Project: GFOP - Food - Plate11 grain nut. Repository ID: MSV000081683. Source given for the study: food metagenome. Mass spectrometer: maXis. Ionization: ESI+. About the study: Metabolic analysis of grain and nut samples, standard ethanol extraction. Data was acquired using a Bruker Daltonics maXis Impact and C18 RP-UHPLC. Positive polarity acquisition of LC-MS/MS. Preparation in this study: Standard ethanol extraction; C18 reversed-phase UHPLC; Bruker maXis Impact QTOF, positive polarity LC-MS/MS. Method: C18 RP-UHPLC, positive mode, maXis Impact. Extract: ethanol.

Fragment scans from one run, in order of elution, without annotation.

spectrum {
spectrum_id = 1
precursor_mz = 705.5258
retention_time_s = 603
|Mass|I(rel)|
|:-:|:-:|
|705.5298|999|
|604.5395|395|
|184.0730|245|
|605.5396|110|
|606.5435|55|
|423.2675|50|
|367.2475|39|
|605.4830|38|
|703.5084|35|
|577.5161|33|
}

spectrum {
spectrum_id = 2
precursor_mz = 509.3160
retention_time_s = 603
|Mass|I(rel)|
|:-:|:-:|
|509.3150|999|
|309.2777|312|
|228.2328|282|
|256.3018|268|
|506.5587|232|
}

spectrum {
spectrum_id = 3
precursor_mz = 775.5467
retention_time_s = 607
|Mass|I(rel)|
|:-:|:-:|
|603.5370|999|
|184.0735|840|
|631.5680|434|
|604.5373|359|
|195.0019|325|
|632.5730|303|
|447.2909|159|
|117.0909|144|
|339.2902|140|
|505.3368|136|
}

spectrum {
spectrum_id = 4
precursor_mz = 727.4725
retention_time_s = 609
|Mass|I(rel)|
|:-:|:-:|
|727.4697|999|
|601.5184|351|
|602.5200|129|
|604.5362|94|
|184.0715|77|
|724.4984|70|
|626.5193|66|
|603.5243|48|
|263.2364|45|
|337.2729|44|
}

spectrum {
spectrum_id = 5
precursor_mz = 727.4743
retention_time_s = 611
|Mass|I(rel)|
|:-:|:-:|
|727.4693|999|
|601.5201|903|
|184.0725|734|
|602.5182|339|
|604.5292|212|
|724.4960|196|
|626.5252|178|
|603.5337|175|
|183.0394|121|
|627.5248|93|
}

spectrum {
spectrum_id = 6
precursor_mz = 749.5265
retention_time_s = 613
|Mass|I(rel)|
|:-:|:-:|
|577.5161|999|
|578.5229|522|
|605.5518|323|
|148.9987|215|
|606.5596|178|
|184.0719|157|
|575.4996|130|
|579.5300|105|
|623.4982|105|
|313.2742|78|
}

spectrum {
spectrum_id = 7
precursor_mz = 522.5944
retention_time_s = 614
|Mass|I(rel)|
|:-:|:-:|
|522.5974|999|
|520.5837|102|
|270.3144|38|
|271.3220|18|
}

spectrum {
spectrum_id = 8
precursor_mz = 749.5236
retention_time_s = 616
|Mass|I(rel)|
|:-:|:-:|
|577.5182|999|
|578.5225|334|
|605.5442|248|
|148.9963|200|
|749.5137|187|
|606.5529|185|
|579.5265|123|
|623.5070|114|
|339.2841|97|
|746.8455|93|
}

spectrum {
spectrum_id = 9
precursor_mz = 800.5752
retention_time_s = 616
|Mass|I(rel)|
|:-:|:-:|
|184.0729|999|
|195.0021|132|
|661.6119|113|
|800.5795|109|
|185.0768|60|
|797.5287|52|
|798.5469|45|
}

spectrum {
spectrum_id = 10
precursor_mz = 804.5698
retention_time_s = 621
|Mass|I(rel)|
|:-:|:-:|
|184.0730|999|
|661.6172|281|
|447.2945|166|
|185.0760|127|
|802.5922|115|
|505.3340|109|
|389.2492|107|
|563.3773|105|
|679.4645|103|
|662.6054|98|
}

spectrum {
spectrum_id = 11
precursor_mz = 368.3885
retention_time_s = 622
|Mass|I(rel)|
|:-:|:-:|
|368.3881|999|
|144.1379|255|
}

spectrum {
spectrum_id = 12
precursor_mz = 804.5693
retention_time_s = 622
|Mass|I(rel)|
|:-:|:-:|
|184.0729|999|
|661.6137|248|
|621.4184|144|
|389.2537|115|
|505.3344|115|
|563.3784|106|
|117.0919|104|
|447.2945|97|
|802.5903|94|
|175.1310|89|
}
